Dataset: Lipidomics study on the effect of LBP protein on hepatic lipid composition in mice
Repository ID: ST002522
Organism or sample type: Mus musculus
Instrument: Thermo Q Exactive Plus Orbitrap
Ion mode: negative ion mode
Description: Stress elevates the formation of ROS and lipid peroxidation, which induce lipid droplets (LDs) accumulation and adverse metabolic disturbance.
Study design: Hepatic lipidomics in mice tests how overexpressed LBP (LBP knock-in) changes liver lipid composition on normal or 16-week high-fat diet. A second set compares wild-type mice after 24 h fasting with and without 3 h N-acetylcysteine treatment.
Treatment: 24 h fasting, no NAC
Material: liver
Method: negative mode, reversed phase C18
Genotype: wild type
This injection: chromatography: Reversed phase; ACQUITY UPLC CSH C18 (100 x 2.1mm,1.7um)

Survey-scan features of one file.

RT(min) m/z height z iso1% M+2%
0.98 245.0430 8.6e5 - - -
0.98 248.9566 7.6e5 - - -
0.98 323.0594 6.7e5 - - -
0.98 217.0294 6.2e5 - - -
0.98 311.0088 6.0e5 - - -
0.98 408.9601 5.5e5 - - -
0.98 234.9562 4.2e5 - - -
0.98 312.9304 3.9e5 - - -
0.98 276.0407 3.8e5 - - -
0.98 327.0234 3.3e5 - - -
0.98 314.9276 2.9e5 - - -
0.98 401.0504 2.8e5 - - -
0.98 247.0400 2.7e5 - - -
0.98 282.0842 2.2e5 - - -
0.98 209.0663 2.1e5 - - -
0.98 208.9844 1.9e5 - - -
0.98 397.1158 1.8e5 - - -
0.98 639.2998 1.7e5 - - -
0.98 286.0601 1.7e5 - - -
0.98 510.2533 1.2e5 - - -
0.98 414.0702 1.2e5 - - -
0.98 303.0499 1.1e5 - - -
0.98 381.0658 1.1e5 - - -
0.98 370.9725 1.0e5 - - -
0.98 580.2561 9.4e4 - - -
0.98 530.2798 6.1e4 - - -
1.00 293.0486 9.2e5 - - -
1.00 298.0225 7.7e5 - - -
1.00 262.1295 7.5e5 1 10 -
1.00 518.1788 6.2e5 1 31 -
1.00 334.0754 4.7e5 - - -
1.00 440.1629 4.4e5 - - -
1.00 582.2730 4.3e5 1 47 -
1.00 630.2820 4.2e5 1 51 -
1.00 584.2924 4.1e5 - - -
1.00 496.2740 3.9e5 1 30 -
1.00 218.1030 3.7e5 - - -
1.00 506.2751 3.5e5 1 27 -
1.00 335.0607 3.3e5 - - -
1.00 474.1471 3.0e5 - - -
1.00 345.0969 2.8e5 - - -
1.00 286.9783 2.8e5 - - -
1.00 248.1137 2.6e5 - - -
1.00 453.2123 2.2e5 - - -
1.00 302.0659 2.2e5 - - -
1.00 674.3653 2.1e5 - - -
1.00 589.2192 2.1e5 - - -
1.00 257.0774 2.0e5 - - -
1.00 485.2192 1.9e5 - - -
1.00 543.2286 1.9e5 - - -
1.00 340.9602 1.9e5 - - -
1.00 442.1599 1.8e5 - - -
1.00 244.0592 1.5e5 - - -
1.00 320.0075 1.4e5 - - -
1.00 455.2081 1.2e5 - - -
1.00 229.1078 1.2e5 - - -
1.00 292.1400 1.2e5 - - -
1.00 380.0654 1.1e5 - - -
1.00 632.2044 1.0e5 - - -
1.00 259.9824 9.3e4 - - -
1.00 257.1394 7.6e4 - - -
1.02 311.0495 5.6e5 - - -
1.02 278.0929 5.5e5 - - -
1.02 362.1205 5.1e5 - - -
1.02 366.1090 4.6e5 - - -
1.02 219.0131 4.5e5 - - -
1.02 392.1135 4.2e5 - - -
1.02 564.1691 4.0e5 1 22 -
1.02 341.0155 4.0e5 - - -
1.02 333.0936 3.7e5 - - -
1.02 598.2467 3.3e5 - - -
1.02 337.0948 2.8e5 - - -
1.02 552.1638 2.8e5 - - -
1.02 313.9965 2.3e5 - - -
1.02 734.2752 2.3e5 - - -
1.02 296.1138 2.2e5 - - -
1.02 688.2848 2.1e5 - - -
1.02 702.2851 2.0e5 - - -
1.02 282.0276 1.8e5 - - -
1.02 227.1397 1.6e5 - - -
1.02 375.1308 1.2e5 - - -
1.02 202.1080 1.2e5 - - -
1.02 244.1187 1.2e5 - - -
1.02 421.1367 9.9e4 - - -
1.02 545.2268 9.7e4 - - -
1.02 463.1361 8.1e4 - - -
1.02 216.0064 8.1e4 - - -
1.02 234.9872 7.8e4 - - -
1.02 379.0370 7.6e4 - - -
1.02 609.2242 6.8e4 - - -
1.02 301.2184 6.7e4 - - -
1.04 312.0948 9.9e5 1 11 -
1.04 404.1861 7.7e5 1 19 -
1.04 470.2985 6.8e5 1 19 -
1.04 328.1071 5.7e5 - - -
1.04 438.1704 5.0e5 - - -
1.04 344.1346 4.6e5 - - -
1.04 231.1234 4.3e5 - - -
1.04 374.1755 3.9e5 - - -
1.04 266.0885 3.4e5 - - -
1.04 298.1154 3.3e5 - - -
1.04 798.3717 3.2e5 1 44 -
1.04 300.1928 2.5e5 - - -
1.04 638.3897 2.5e5 - - -
1.04 203.0182 2.4e5 - - -
1.04 475.2405 2.4e5 - - -
1.04 588.3071 2.3e5 - - -
1.04 220.0823 2.2e5 - - -
1.04 431.2503 2.0e5 - - -
1.04 420.1810 2.0e5 - - -
1.04 542.3008 1.9e5 - - -
1.04 225.0613 1.8e5 - - -
1.04 297.1339 1.7e5 - - -
1.04 248.0539 1.7e5 - - -
1.04 401.2407 1.5e5 - - -
1.04 203.0821 1.5e5 - - -
1.04 253.0503 1.4e5 - - -
1.04 330.1169 1.4e5 - - -
1.04 269.0878 1.4e5 - - -
1.04 294.0843 1.4e5 - - -
1.04 351.0349 1.4e5 - - -
1.04 385.1615 1.3e5 - - -
1.04 369.1337 1.3e5 - - -
1.04 387.2250 1.2e5 - - -
1.04 429.2355 1.2e5 - - -
1.04 332.1285 1.2e5 - - -
1.04 475.2197 1.1e5 - - -
1.04 315.0843 1.1e5 - - -
1.04 310.1145 1.1e5 - - -
1.04 790.4217 1.0e5 - - -
1.04 376.2089 1.0e5 - - -
1.04 330.2035 1.0e5 - - -
1.04 427.9051 1.0e5 - - -
1.04 338.1434 9.8e4 - - -
1.04 415.2560 9.6e4 - - -
1.04 344.2188 9.6e4 - - -
1.04 386.1758 9.3e4 - - -
1.04 503.1768 8.6e4 - - -
1.04 207.9683 8.2e4 - - -
1.04 563.2339 8.1e4 - - -
1.04 489.1980 7.9e4 - - -
1.04 459.2821 7.7e4 - - -
1.04 258.1456 7.7e4 - - -
1.04 302.0997 7.7e4 - - -
1.04 741.3501 7.5e4 - - -
1.04 359.9176 6.9e4 - - -
1.04 582.2507 6.0e4 - - -
1.06 297.1130 9.4e5 - - -
1.06 408.2139 7.9e5 1 27 -
1.06 417.2354 6.6e5 1 19 -
1.06 684.3943 6.6e5 1 37 -
1.06 620.2979 6.5e5 1 29 -
1.06 516.3054 6.4e5 1 23 -
1.06 495.2458 3.8e5 - - -
1.06 552.2143 3.4e5 1 30 -
1.06 473.2976 3.3e5 - - -
1.06 574.2919 3.3e5 - - -
1.06 463.2407 3.2e5 1 21 41
1.06 317.1536 3.0e5 - - -
1.06 624.3257 2.7e5 - - -
1.06 216.0307 2.7e5 - - -
1.06 335.1106 2.4e5 - - -
1.06 300.1023 2.4e5 - - -
1.06 232.0587 2.4e5 - - -
1.06 343.1396 2.3e5 - - -
1.06 371.2299 2.3e5 - - -
1.06 277.1225 2.2e5 - - -
1.06 449.2402 2.1e5 - - -
1.06 477.2351 2.0e5 - - -
1.06 545.2759 2.0e5 1 57 -
1.06 413.2180 2.0e5 - - -
1.06 627.3732 1.9e5 - - -
1.06 264.0278 1.9e5 - - -
1.06 578.3201 1.9e5 1 43 -
1.06 547.2921 1.8e5 - - -
1.06 307.0841 1.8e5 - - -
1.06 213.1128 1.8e5 - - -
1.06 431.2301 1.7e5 - - -
1.06 488.2729 1.7e5 - - -
1.06 404.2187 1.7e5 - - -
1.06 598.2200 1.6e5 - - -
1.06 287.0440 1.6e5 - - -
1.06 425.2408 1.6e5 - - -
1.06 427.2923 1.6e5 - - -
1.06 255.0661 1.5e5 - - -
1.06 265.1443 1.4e5 - - -
1.06 314.2084 1.4e5 - - -
1.06 471.2455 1.4e5 - - -
1.06 447.2459 1.4e5 - - -
1.06 348.1384 1.3e5 - - -
1.06 348.8955 1.3e5 - - -
1.06 385.2454 1.3e5 - - -
1.06 553.2878 1.2e5 - - -
1.06 269.0455 1.2e5 - - -
1.06 442.2673 1.2e5 - - -
1.06 549.3073 1.2e5 - - -
1.06 427.1976 1.2e5 - - -
1.06 395.0108 1.2e5 - - -
1.06 429.2133 1.1e5 - - -
1.06 248.0783 1.1e5 - - -
